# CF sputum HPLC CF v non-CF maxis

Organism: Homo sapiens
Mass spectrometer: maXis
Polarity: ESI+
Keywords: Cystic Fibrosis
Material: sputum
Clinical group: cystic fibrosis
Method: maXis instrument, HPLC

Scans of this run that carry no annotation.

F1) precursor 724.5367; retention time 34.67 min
95.0843 (7), 109.1000 (6), 111.1179 (6), 129.0517 (6), 135.1142 (6), 145.1039 (6), 147.1136 (7), 161.0945 (7), 164.0084 (19), 184.0720 (16), 203.1790 (10), 204.1793 (6), 226.9498 (8), 266.2851 (6), 269.2254 (7), 279.2679 (10), 361.2733 (100), 362.2780 (20), 363.2824 (12), 364.2588 (27), 365.2651 (7), 583.5117 (9)

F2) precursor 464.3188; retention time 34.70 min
107.0868 (6), 137.0044 (5), 142.0297 (6), 155.0080 (12), 158.9671 (5), 173.0186 (7), 179.1815 (5), 184.0766 (5), 226.2494 (5), 226.2673 (6), 265.0854 (5), 282.2840 (5), 292.2993 (100), 293.2988 (25), 295.3250 (6), 301.1653 (6), 310.3101 (30), 310.3639 (5), 311.3112 (10), 334.0674 (5), 390.2748 (15), 408.3314 (5)

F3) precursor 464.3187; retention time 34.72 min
98.9837 (14), 109.0979 (8), 111.0985 (5), 129.0934 (5), 137.1300 (7), 146.1102 (6), 155.0082 (5), 158.9717 (5), 168.0416 (6), 210.9489 (5), 226.2534 (7), 292.2990 (100), 293.2995 (21), 295.3181 (6), 299.0677 (6), 310.3089 (22), 311.3115 (11), 337.1778 (6), 389.2514 (6), 390.2799 (8), 408.3995 (5), 446.3009 (7)

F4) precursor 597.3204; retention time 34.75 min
104.1105 (7), 106.1076 (8), 123.1193 (7), 132.0490 (7), 138.0512 (9), 158.9642 (7), 177.1089 (9), 181.9276 (8), 226.9566 (13), 228.9941 (7), 265.2719 (7), 284.0336 (7), 311.1733 (7), 339.3132 (9), 415.2624 (7), 420.8926 (7), 453.1953 (7), 465.3286 (7), 493.1768 (7), 509.1996 (9), 595.3771 (15), 597.3132 (100)

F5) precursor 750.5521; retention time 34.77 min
121.1005 (11), 123.1182 (14), 131.0857 (14), 135.1178 (12), 146.1030 (10), 147.1153 (14), 149.1313 (11), 157.1007 (10), 164.0061 (21), 175.1455 (12), 184.0728 (47), 203.1809 (18), 305.2850 (16), 361.2728 (100), 362.2756 (41), 364.2597 (24), 365.2692 (10), 387.2869 (44), 388.2887 (14), 390.2749 (25), 421.2334 (28), 609.5192 (11)

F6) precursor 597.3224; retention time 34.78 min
104.1072 (11), 138.0582 (8), 184.0712 (12), 226.9516 (14), 265.1360 (7), 299.1193 (8), 389.3103 (7), 421.2273 (8), 423.3068 (7), 435.1797 (11), 436.2194 (7), 470.2683 (6), 471.3469 (5), 594.3695 (11), 595.3734 (27), 597.3145 (100)

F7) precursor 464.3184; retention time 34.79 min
95.0846 (6), 98.9828 (5), 109.1021 (5), 111.1153 (7), 155.0101 (13), 165.0959 (7), 173.0234 (6), 179.1388 (6), 185.1173 (6), 197.1067 (7), 226.9581 (4), 228.9503 (5), 272.2928 (7), 292.3000 (100), 292.3599 (5), 293.3002 (18), 310.3112 (21), 311.3174 (4), 390.2736 (15), 391.2820 (6), 444.4463 (6), 446.3060 (6)

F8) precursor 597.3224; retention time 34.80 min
101.0615 (44), 105.1148 (42), 144.0770 (48), 158.9603 (56), 177.1116 (42), 184.0778 (50), 192.0979 (42), 219.1117 (42), 226.9535 (96), 227.1926 (48), 249.0804 (44), 253.1382 (58), 311.2927 (48), 315.2373 (54), 339.2803 (50), 358.1161 (54), 380.1462 (52), 453.2024 (48), 463.2552 (42), 469.2697 (42), 471.2799 (85), 595.3803 (100)

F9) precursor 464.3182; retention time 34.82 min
97.1018 (6), 98.9847 (7), 111.9867 (6), 123.1193 (7), 142.0248 (6), 147.0368 (7), 149.1321 (6), 155.0108 (6), 156.0151 (6), 208.2088 (6), 226.9530 (9), 256.1744 (6), 264.2626 (6), 292.2579 (6), 292.2985 (100), 293.3011 (29), 301.0582 (6), 310.3124 (20), 311.3109 (7), 363.2625 (7), 365.1792 (6), 446.2978 (8)

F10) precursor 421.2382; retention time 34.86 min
120.9661 (14), 141.0891 (14), 144.0795 (7), 146.9813 (100), 147.9826 (15), 159.0095 (8), 169.0794 (8), 201.1129 (9), 203.0449 (26), 221.0201 (8), 221.0546 (85), 222.0526 (13), 227.2047 (8), 239.0641 (7), 259.1394 (8), 321.1426 (88), 322.1432 (9), 324.3254 (11), 352.2450 (8), 365.1319 (9), 419.1851 (22), 419.2509 (9)

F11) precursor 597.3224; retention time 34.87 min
103.0822 (31), 104.1036 (57), 106.1159 (34), 109.0337 (52), 117.0351 (34), 158.9668 (56), 168.0675 (34), 173.1520 (36), 184.0808 (36), 185.1113 (33), 197.1487 (36), 226.9506 (87), 275.0986 (33), 310.3255 (31), 382.1688 (31), 435.1821 (31), 449.2356 (26), 469.2755 (26), 471.2936 (23), 530.3518 (56), 565.0169 (33), 595.3830 (100)

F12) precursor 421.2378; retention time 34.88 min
95.0148 (8), 120.9657 (8), 141.0886 (9), 146.9817 (100), 163.0155 (7), 184.0821 (8), 203.0444 (37), 211.8798 (8), 221.0545 (53), 222.0563 (10), 231.0326 (7), 234.0310 (7), 241.1743 (8), 266.8286 (7), 275.0721 (8), 321.1443 (72), 321.2028 (8), 322.1474 (16), 323.1476 (7), 353.1485 (10), 419.1776 (14), 419.3199 (9)

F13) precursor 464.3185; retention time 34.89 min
95.0869 (5), 98.9837 (13), 110.0970 (5), 119.0894 (6), 124.0167 (5), 124.1185 (4), 155.0120 (9), 217.1942 (5), 222.2216 (5), 249.1056 (5), 264.2660 (5), 273.0907 (4), 292.2997 (100), 293.3023 (13), 310.3114 (28), 311.3125 (17), 321.1707 (4), 390.2733 (6), 394.2333 (5), 408.4279 (5), 446.2968 (6), 461.3617 (5)

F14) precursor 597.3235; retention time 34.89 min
95.0866 (10), 125.0017 (9), 133.0872 (9), 158.9662 (16), 167.9734 (8), 177.1090 (9), 184.0741 (7), 221.1398 (7), 226.9539 (11), 271.1687 (7), 282.2774 (8), 321.1066 (8), 435.2045 (12), 465.2474 (10), 471.2852 (5), 535.3391 (10), 594.4619 (5), 595.3828 (38), 597.3191 (100)

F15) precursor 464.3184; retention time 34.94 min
95.0827 (6), 98.1034 (5), 98.9838 (10), 109.1063 (6), 121.1027 (5), 123.1238 (5), 155.0097 (9), 156.0748 (6), 158.9631 (6), 173.0211 (6), 184.9895 (6), 210.0951 (6), 210.2161 (5), 234.1130 (7), 266.2638 (7), 292.2991 (100), 293.3012 (26), 294.3112 (8), 310.3084 (55), 311.3145 (8), 390.2773 (11), 391.2860 (9)

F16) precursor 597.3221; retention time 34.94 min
105.1045 (7), 125.0039 (8), 133.0860 (9), 144.0722 (8), 226.9518 (7), 254.2466 (7), 302.3119 (7), 311.1840 (7), 421.2328 (6), 430.9111 (9), 436.1760 (7), 447.2128 (8), 471.2867 (15), 472.2765 (8), 531.3378 (7), 556.4046 (7), 594.4647 (5), 595.3801 (29), 597.3160 (100)

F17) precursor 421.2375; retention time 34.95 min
113.0539 (9), 120.9670 (7), 141.0895 (14), 146.9813 (100), 148.9913 (10), 164.9920 (13), 203.0445 (39), 204.0412 (8), 209.0935 (8), 221.0551 (91), 222.0601 (12), 241.1784 (12), 247.0639 (8), 270.0371 (8), 285.1149 (7), 292.1663 (9), 314.0278 (7), 321.1443 (95), 322.1471 (13), 419.1841 (23), 419.2892 (8), 421.2313 (46)

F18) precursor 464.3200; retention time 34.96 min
98.9841 (5), 113.1152 (5), 121.1004 (5), 124.0167 (5), 137.1324 (5), 142.0273 (8), 155.0105 (8), 210.0854 (8), 219.2059 (5), 226.1450 (5), 226.9410 (5), 273.0184 (7), 292.2994 (100), 293.3035 (29), 294.3029 (7), 306.9026 (5), 310.3105 (30), 311.3173 (17), 361.2307 (5), 390.3019 (13), 391.2231 (5), 391.2762 (7)

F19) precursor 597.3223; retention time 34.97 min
104.1073 (9), 106.1118 (7), 117.0910 (7), 158.9677 (9), 161.9992 (9), 166.0912 (7), 177.1143 (7), 184.0767 (7), 226.9448 (14), 267.9503 (7), 282.2823 (5), 337.0993 (7), 341.3000 (6), 435.1776 (5), 469.2770 (8), 471.2881 (7), 530.3573 (6), 595.3783 (38), 597.3150 (100)

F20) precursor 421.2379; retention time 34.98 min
127.1132 (6), 141.0897 (9), 146.9808 (100), 147.9883 (5), 167.9205 (6), 191.0110 (6), 193.0912 (7), 203.0438 (22), 204.0472 (10), 215.9594 (7), 221.0536 (53), 222.0519 (5), 241.1804 (9), 247.0676 (5), 257.1459 (6), 285.1051 (6), 321.1456 (78), 352.2858 (7), 354.2813 (7), 375.1968 (7), 419.1829 (14), 421.2349 (47)

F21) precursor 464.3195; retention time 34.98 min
95.0834 (8), 98.0936 (5), 98.9842 (13), 109.0979 (5), 135.0039 (5), 155.0107 (10), 158.9642 (8), 161.1374 (4), 194.1978 (5), 206.0800 (4), 225.2459 (5), 226.9529 (5), 247.2450 (5), 250.2521 (7), 288.2914 (5), 292.3001 (100), 293.3002 (34), 310.3085 (30), 311.3179 (10), 312.3270 (5), 390.2789 (9), 446.3067 (6)

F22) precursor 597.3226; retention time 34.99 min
106.0646 (7), 123.1215 (7), 133.0883 (7), 134.0856 (7), 203.1422 (6), 225.1027 (6), 226.9514 (13), 239.0885 (7), 256.2349 (6), 267.1534 (6), 284.0168 (6), 288.2881 (7), 301.2791 (6), 350.1954 (7), 357.0634 (6), 421.2272 (7), 433.2719 (6), 436.1944 (7), 469.2783 (6), 595.3797 (33), 595.5648 (6), 597.3143 (100)

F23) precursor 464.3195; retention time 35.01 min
98.9843 (7), 124.1112 (5), 125.1305 (5), 155.0124 (7), 158.9653 (5), 171.1927 (5), 173.0262 (5), 185.1192 (8), 197.0759 (5), 210.0927 (8), 221.2238 (5), 247.2387 (6), 267.2801 (5), 292.3010 (100), 293.3011 (39), 294.3080 (7), 310.3100 (34), 311.3160 (8), 388.1655 (5), 390.2821 (17), 391.2758 (7), 462.2543 (5)

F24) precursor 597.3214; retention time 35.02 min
104.1062 (6), 104.1324 (7), 105.1065 (6), 133.0860 (7), 155.1001 (6), 158.9620 (5), 184.0738 (9), 201.1240 (6), 212.9982 (5), 226.9509 (15), 256.2603 (6), 258.2565 (5), 283.0266 (6), 317.1888 (6), 321.1455 (6), 391.2229 (6), 435.2439 (6), 453.1859 (5), 505.3978 (8), 537.3033 (6), 595.3892 (28), 597.3138 (100)

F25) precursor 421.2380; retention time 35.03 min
141.0887 (20), 142.0912 (7), 146.9809 (100), 147.1670 (7), 147.9917 (7), 155.0060 (7), 164.9907 (18), 174.9064 (9), 189.0022 (7), 203.0422 (23), 221.0021 (8), 221.0542 (72), 222.0574 (12), 223.0670 (7), 278.1271 (8), 284.2950 (9), 321.1443 (84), 322.1473 (24), 323.1419 (10), 377.2405 (7), 419.1823 (18), 421.2321 (38)

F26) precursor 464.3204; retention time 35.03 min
108.0889 (6), 109.1021 (9), 112.1150 (6), 123.1140 (6), 133.0837 (6), 135.0819 (6), 135.1194 (7), 142.0262 (7), 155.0092 (16), 165.0014 (5), 181.0812 (5), 198.0503 (5), 226.9469 (7), 292.2990 (100), 293.3049 (28), 298.2739 (7), 306.3001 (7), 310.3085 (52), 390.2758 (11), 392.2578 (5), 446.3028 (5), 462.2286 (6)

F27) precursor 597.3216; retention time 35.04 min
97.0311 (25), 104.1053 (31), 119.0893 (21), 120.0415 (19), 133.0936 (22), 177.1089 (20), 184.0711 (25), 226.9526 (36), 264.2690 (19), 265.1197 (19), 272.9820 (23), 301.2134 (22), 361.1889 (20), 415.1813 (25), 435.1794 (22), 453.2240 (21), 454.1895 (22), 509.2624 (20), 526.2900 (24), 529.3961 (22), 537.2427 (24), 595.3784 (100)

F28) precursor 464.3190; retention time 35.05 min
98.9876 (5), 109.0938 (5), 110.1044 (5), 129.1476 (6), 142.0225 (6), 146.9790 (8), 155.0097 (12), 156.0176 (5), 158.9642 (10), 166.1603 (6), 181.0304 (5), 203.0430 (6), 251.2060 (5), 292.3001 (100), 293.3021 (21), 310.3114 (46), 310.3567 (5), 311.3142 (7), 335.7300 (6), 390.2800 (13), 447.3096 (7), 462.2715 (5)

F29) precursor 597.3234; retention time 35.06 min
104.1163 (20), 119.0915 (14), 140.0839 (16), 158.9624 (20), 168.0622 (30), 226.9474 (13), 247.2388 (13), 264.2723 (15), 265.9686 (14), 269.1360 (15), 273.1168 (13), 435.1824 (13), 491.8135 (13), 517.3840 (14), 530.3587 (13), 533.3192 (13), 595.3830 (100)

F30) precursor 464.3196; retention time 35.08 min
51.9953 (7), 98.9862 (6), 122.1022 (6), 123.1171 (6), 126.1289 (6), 135.9661 (7), 142.0272 (6), 142.9385 (6), 155.0100 (18), 158.9674 (8), 198.0484 (12), 211.0933 (6), 225.1027 (7), 255.1413 (6), 292.3004 (100), 293.2995 (28), 294.3008 (10), 310.3091 (45), 311.3084 (14), 312.3060 (6), 390.2767 (15), 446.3096 (7)

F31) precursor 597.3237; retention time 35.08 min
105.1061 (21), 133.0218 (19), 158.9650 (20), 185.0705 (28), 189.9381 (20), 199.0289 (22), 207.0686 (19), 226.9507 (35), 236.2319 (19), 251.0957 (24), 264.2690 (19), 327.2382 (19), 341.3094 (19), 355.2511 (22), 393.2271 (23), 435.1870 (28), 436.1803 (19), 451.8114 (22), 594.3629 (20), 594.4590 (19), 595.3808 (100), 595.4774 (27)

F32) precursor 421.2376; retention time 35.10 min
141.0907 (12), 146.9819 (100), 161.0919 (6), 164.9948 (18), 177.1009 (7), 186.1133 (7), 201.0281 (6), 203.0433 (22), 204.0471 (10), 220.8662 (8), 221.0546 (69), 222.0637 (10), 223.0581 (6), 260.0039 (6), 285.1191 (7), 315.2867 (6), 321.1439 (85), 321.2025 (7), 322.1463 (14), 323.1438 (7), 365.1406 (8), 419.1832 (41)

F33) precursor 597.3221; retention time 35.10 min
104.1063 (3), 133.0837 (3), 158.9649 (2), 168.0699 (3), 183.0260 (3), 184.0677 (2), 205.1135 (3), 226.9490 (8), 242.2498 (3), 253.8757 (3), 352.2745 (4), 435.1763 (4), 453.1888 (4), 461.3614 (3), 504.3123 (3), 595.3791 (27), 597.3137 (100)

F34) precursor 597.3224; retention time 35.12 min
104.1060 (29), 133.0847 (23), 158.9657 (25), 174.9406 (30), 184.0711 (32), 185.1153 (33), 226.9549 (84), 244.9650 (29), 253.8852 (32), 295.1062 (30), 349.1804 (28), 415.2988 (42), 435.1846 (72), 436.1953 (28), 469.2632 (46), 471.2873 (28), 508.2847 (30), 537.2934 (33), 539.2723 (35), 595.3845 (100)

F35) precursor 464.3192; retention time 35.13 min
95.0826 (5), 97.1056 (4), 109.1000 (5), 120.0916 (5), 135.1073 (5), 155.0110 (6), 171.0106 (6), 173.0265 (4), 193.1215 (6), 256.2953 (4), 263.1841 (4), 272.2992 (4), 292.2993 (100), 293.3011 (23), 294.3062 (6), 301.2238 (5), 310.3090 (34), 311.3246 (6), 311.3697 (5), 331.2569 (5), 355.6709 (5), 390.2716 (6)

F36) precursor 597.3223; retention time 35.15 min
104.1061 (13), 133.0836 (23), 135.0011 (14), 158.9664 (21), 167.9828 (14), 185.1165 (14), 191.0714 (12), 226.9516 (41), 227.1986 (20), 259.1711 (12), 269.2111 (12), 332.8982 (14), 366.1481 (12), 435.1869 (34), 436.1979 (12), 453.1836 (9), 479.3235 (13), 480.2293 (13), 506.5204 (13), 585.5925 (12), 594.4688 (12), 595.3845 (100)

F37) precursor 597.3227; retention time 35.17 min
104.1060 (2), 133.0837 (2), 137.1486 (2), 172.9975 (2), 179.0802 (2), 183.1094 (2), 226.9516 (1), 283.0158 (2), 365.3077 (2), 409.1953 (2), 415.2499 (2), 421.2454 (1), 435.1872 (5), 453.2239 (3), 454.1725 (2), 531.3282 (2), 535.1986 (2), 592.7490 (2), 595.3152 (2), 595.3828 (13), 597.3143 (100)

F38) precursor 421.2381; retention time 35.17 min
125.0016 (9), 141.0891 (12), 144.0936 (8), 146.9811 (80), 148.9863 (9), 158.9617 (8), 164.9870 (12), 173.9192 (7), 177.0242 (9), 203.0440 (33), 221.0541 (100), 222.0598 (12), 239.0626 (13), 241.1702 (14), 247.0668 (7), 262.2496 (7), 285.1079 (19), 290.2187 (7), 321.1430 (83), 321.2061 (7), 419.1820 (43), 421.2378 (72)

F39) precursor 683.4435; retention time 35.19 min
121.1025 (7), 134.0878 (8), 135.0011 (9), 158.9667 (13), 203.0430 (7), 226.9440 (8), 239.9469 (8), 258.2373 (7), 264.2701 (11), 265.2735 (8), 266.2766 (9), 267.1825 (7), 288.2947 (9), 291.2323 (9), 299.0607 (10), 315.1772 (8), 358.0708 (9), 360.0222 (8), 361.0264 (7), 365.1330 (8), 614.4418 (8), 683.4382 (100)

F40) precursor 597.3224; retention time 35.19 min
158.9650 (3), 184.0765 (2), 184.1115 (2), 186.0753 (2), 199.0036 (2), 205.1476 (2), 226.9512 (4), 232.9279 (2), 236.2349 (3), 254.8681 (2), 269.2011 (2), 294.9285 (2), 339.2325 (2), 362.9219 (2), 393.2309 (2), 421.2379 (5), 433.8305 (2), 459.2583 (2), 511.1888 (2), 530.3688 (3), 595.3807 (15), 597.3140 (100)

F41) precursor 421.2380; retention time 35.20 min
120.9669 (17), 140.1262 (7), 146.9820 (100), 166.0014 (6), 175.0090 (7), 195.8942 (7), 201.0196 (6), 203.0438 (18), 221.0546 (73), 222.0555 (7), 235.1239 (6), 243.1232 (7), 247.0667 (8), 277.1151 (9), 311.2924 (7), 321.1436 (76), 321.2274 (7), 322.1462 (23), 323.1509 (8), 358.1685 (7), 391.2149 (7), 419.2666 (8)

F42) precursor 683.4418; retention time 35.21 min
126.0551 (60), 184.0738 (69), 212.1315 (54), 226.9531 (54), 264.9222 (54), 279.1592 (69), 284.2949 (54), 299.0434 (57), 303.0207 (63), 320.1522 (54), 355.0696 (57), 365.1312 (49), 411.2448 (54), 421.2299 (100), 437.1861 (37), 462.8742 (57), 514.8859 (54), 614.2972 (57), 614.4497 (49), 668.5193 (57), 679.4476 (46), 681.4152 (77)

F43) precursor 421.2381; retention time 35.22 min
86.0970 (6), 111.0398 (6), 120.9647 (7), 123.0818 (6), 133.0883 (6), 141.0878 (8), 146.9806 (100), 147.0175 (7), 149.0228 (7), 164.9927 (8), 195.9361 (6), 200.1018 (7), 203.0476 (25), 204.0440 (6), 221.0546 (57), 222.0535 (9), 287.1346 (6), 321.1422 (60), 322.1449 (8), 363.1715 (6), 419.1806 (7), 421.2343 (37)

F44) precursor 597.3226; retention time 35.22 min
106.9592 (3), 109.1000 (3), 115.0859 (3), 133.0883 (6), 141.0551 (3), 149.0595 (3), 183.0987 (3), 185.0705 (3), 226.9510 (8), 227.9513 (3), 264.2625 (4), 307.0591 (4), 335.2274 (4), 362.9253 (5), 365.1368 (3), 409.2034 (4), 412.1809 (4), 435.1831 (4), 461.9423 (3), 594.3620 (3), 595.3824 (29), 597.3138 (100)

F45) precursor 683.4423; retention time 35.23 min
104.1060 (42), 158.9667 (44), 226.9484 (40), 240.2303 (44), 264.2644 (42), 265.2719 (42), 288.2812 (53), 293.2375 (51), 299.0676 (47), 341.0098 (51), 342.2309 (51), 359.0291 (100), 362.9312 (38), 365.1345 (98), 416.3570 (44), 419.0021 (47), 421.2324 (91), 479.4192 (53), 550.2886 (44), 556.3824 (56), 598.3091 (42), 615.4504 (58)

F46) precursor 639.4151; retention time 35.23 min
146.9808 (62), 153.1650 (68), 158.9616 (74), 200.1018 (68), 226.9496 (82), 242.9218 (62), 277.2128 (74), 301.1375 (56), 311.2062 (38), 314.1897 (56), 365.1273 (79), 391.3096 (65), 421.2322 (100), 453.3383 (68), 491.2404 (65), 499.0798 (62), 550.3539 (56), 581.3881 (50), 636.4294 (59)

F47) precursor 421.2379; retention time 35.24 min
120.9652 (10), 129.8648 (6), 141.0892 (16), 142.0888 (5), 146.1173 (7), 146.9810 (100), 147.9874 (11), 161.0969 (6), 203.0422 (25), 221.0553 (55), 223.0609 (6), 241.1731 (5), 268.9789 (6), 270.2329 (5), 321.0350 (6), 321.1426 (59), 322.1452 (14), 323.1517 (6), 323.1973 (7), 354.1576 (6), 384.3635 (5), 419.1836 (6)

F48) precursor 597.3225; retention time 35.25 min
104.1100 (11), 144.0793 (12), 158.9652 (10), 177.1141 (10), 185.9885 (9), 186.0820 (10), 198.1295 (11), 208.0051 (10), 226.9514 (17), 244.1317 (10), 258.0488 (9), 283.0057 (10), 301.1409 (9), 310.2865 (9), 314.2742 (12), 335.0672 (11), 411.3295 (11), 415.2663 (14), 453.2069 (9), 472.2961 (7), 594.3676 (7), 595.3810 (100)

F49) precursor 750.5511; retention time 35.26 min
93.0675 (12), 107.0867 (10), 120.9669 (9), 121.1003 (14), 151.1490 (11), 164.0093 (34), 184.0729 (41), 199.1472 (10), 203.1800 (22), 269.2204 (17), 356.2897 (9), 361.2725 (100), 362.2760 (33), 364.2627 (12), 387.2884 (40), 388.2941 (20), 390.2796 (32), 421.2335 (24), 609.5262 (14), 613.5471 (10), 684.4367 (9), 703.4662 (14)

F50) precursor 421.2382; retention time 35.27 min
120.9668 (5), 141.0898 (11), 146.9115 (6), 146.9814 (100), 147.9834 (11), 156.1145 (5), 162.9774 (5), 163.0180 (5), 164.9926 (6), 172.8198 (6), 181.0251 (5), 198.9953 (5), 203.0387 (18), 204.0387 (5), 221.0560 (63), 221.0972 (5), 222.0556 (14), 277.1205 (6), 321.1434 (64), 322.1445 (10), 352.3306 (5), 419.1650 (5)

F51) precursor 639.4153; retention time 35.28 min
89.0608 (62), 158.9631 (59), 175.1538 (65), 176.9952 (62), 195.0660 (59), 226.9525 (97), 242.1252 (65), 264.1592 (62), 291.2324 (65), 292.2267 (47), 365.1353 (100), 366.1481 (79), 391.3014 (41), 635.4370 (56), 636.4286 (53), 637.3918 (59), 637.4334 (73)

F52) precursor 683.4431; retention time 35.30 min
133.0883 (19), 158.9629 (11), 178.1132 (11), 181.2258 (8), 226.9485 (14), 264.2636 (10), 269.1688 (9), 314.2604 (9), 355.0753 (11), 365.1309 (7), 366.1283 (6), 390.3114 (8), 419.2019 (8), 423.1515 (9), 429.0983 (9), 680.5096 (8), 681.4743 (7), 681.9003 (8), 683.4349 (100)

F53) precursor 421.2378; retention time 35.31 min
120.9642 (5), 121.0588 (4), 124.9977 (5), 126.0597 (4), 133.1066 (4), 141.0883 (9), 146.9815 (100), 203.0450 (23), 220.9519 (4), 221.0539 (71), 223.0579 (4), 239.0700 (5), 247.0700 (4), 248.2495 (5), 277.1181 (4), 321.1458 (71), 322.1468 (13), 323.1567 (6), 347.9814 (4), 387.8953 (4), 391.2032 (4), 419.2122 (4)

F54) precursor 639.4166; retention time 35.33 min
133.0868 (8), 134.0901 (8), 157.1196 (6), 158.9667 (6), 226.9498 (13), 230.1539 (5), 291.2357 (7), 292.2273 (6), 298.9782 (5), 321.1461 (7), 361.2720 (6), 365.1395 (12), 365.2052 (6), 366.1362 (8), 573.3479 (8), 637.3995 (4), 639.4076 (100)

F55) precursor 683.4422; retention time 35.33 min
117.0887 (54), 134.0891 (56), 165.0933 (49), 223.0551 (51), 225.0400 (49), 226.9518 (44), 239.0967 (51), 264.2658 (80), 277.8951 (49), 288.2899 (36), 295.3009 (54), 304.2263 (59), 352.2882 (100), 353.2850 (56), 360.0298 (49), 365.1447 (54), 366.1388 (85), 391.3134 (49), 411.0913 (41), 432.0725 (51), 534.2884 (49), 615.4313 (82)

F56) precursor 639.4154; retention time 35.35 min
133.0860 (6), 134.0924 (6), 158.9566 (6), 160.9683 (5), 172.8511 (5), 184.0733 (4), 226.9505 (26), 227.9521 (6), 244.2599 (6), 284.2681 (5), 321.1099 (5), 337.1011 (7), 365.1358 (6), 367.2178 (5), 421.2192 (4), 496.3254 (5), 575.3657 (7), 581.3998 (5), 636.4241 (4), 637.3920 (7), 639.4072 (100)

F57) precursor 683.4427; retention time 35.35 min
133.0816 (70), 138.9825 (90), 145.1241 (63), 226.9536 (63), 287.0909 (67), 288.2884 (50), 337.0901 (90), 341.2055 (90), 352.2879 (100), 355.0618 (60), 359.0384 (83), 362.9474 (57), 365.1477 (50), 421.2349 (57), 422.2560 (63), 422.3541 (70), 434.8914 (77), 457.0838 (67), 546.3593 (67), 615.4457 (43)

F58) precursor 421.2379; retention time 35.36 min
120.9656 (6), 124.9972 (2), 141.0867 (11), 146.9819 (100), 147.9845 (5), 164.9909 (9), 184.0686 (3), 203.0439 (24), 221.0548 (61), 222.0583 (6), 223.0677 (5), 241.1752 (5), 242.1913 (3), 247.0695 (5), 299.0300 (3), 321.1435 (75), 322.1486 (19), 323.1463 (3), 352.2827 (3), 366.6964 (3), 377.1976 (3), 419.1876 (3)

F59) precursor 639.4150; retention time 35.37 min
121.0107 (5), 158.9620 (4), 184.0733 (4), 226.9506 (4), 228.9552 (5), 242.9220 (9), 243.1204 (6), 263.0973 (6), 264.2660 (6), 301.1382 (4), 345.2353 (6), 365.1383 (7), 366.1354 (9), 415.2830 (5), 453.2625 (5), 637.4017 (11), 637.4363 (5), 639.4092 (100)

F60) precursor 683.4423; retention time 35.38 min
88.0898 (8), 104.1071 (8), 112.8975 (7), 117.0888 (8), 158.9618 (7), 165.0730 (7), 173.9377 (8), 184.0389 (10), 221.0732 (6), 226.9525 (11), 228.1016 (7), 262.2306 (7), 272.9527 (8), 288.2871 (6), 333.1234 (6), 343.1771 (7), 355.0621 (8), 371.0931 (7), 421.2306 (12), 422.2320 (12), 491.0602 (8), 683.4366 (100)

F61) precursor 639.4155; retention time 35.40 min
115.0753 (6), 115.1137 (5), 133.0884 (5), 158.9618 (8), 226.9480 (18), 227.9542 (6), 228.9522 (5), 242.9252 (4), 282.2975 (4), 332.1191 (5), 339.2952 (6), 365.1295 (9), 366.1447 (8), 367.1573 (5), 391.2941 (5), 407.2997 (5), 441.2168 (5), 474.3097 (4), 528.3771 (5), 635.3840 (5), 636.4238 (4), 639.4109 (100)

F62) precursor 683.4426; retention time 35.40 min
104.1053 (6), 123.0819 (7), 133.0873 (7), 153.0470 (7), 158.9669 (9), 177.1064 (8), 226.9471 (7), 242.9283 (6), 264.2531 (6), 267.2771 (6), 288.2782 (7), 289.2985 (7), 355.0670 (11), 387.1051 (7), 421.2421 (17), 422.2197 (9), 436.3899 (7), 479.1890 (8), 523.2892 (7), 614.4312 (9), 680.5409 (7), 683.4349 (100)

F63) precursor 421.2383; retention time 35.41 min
82.0468 (2), 120.9652 (5), 141.0883 (12), 142.1043 (2), 146.9818 (100), 147.9875 (4), 148.9865 (3), 164.9923 (9), 203.0438 (18), 204.0445 (5), 221.0141 (2), 221.0552 (70), 222.0577 (8), 223.0582 (2), 239.0579 (2), 241.0046 (2), 241.1835 (4), 247.0682 (3), 321.1436 (87), 322.1419 (10), 323.1457 (3)
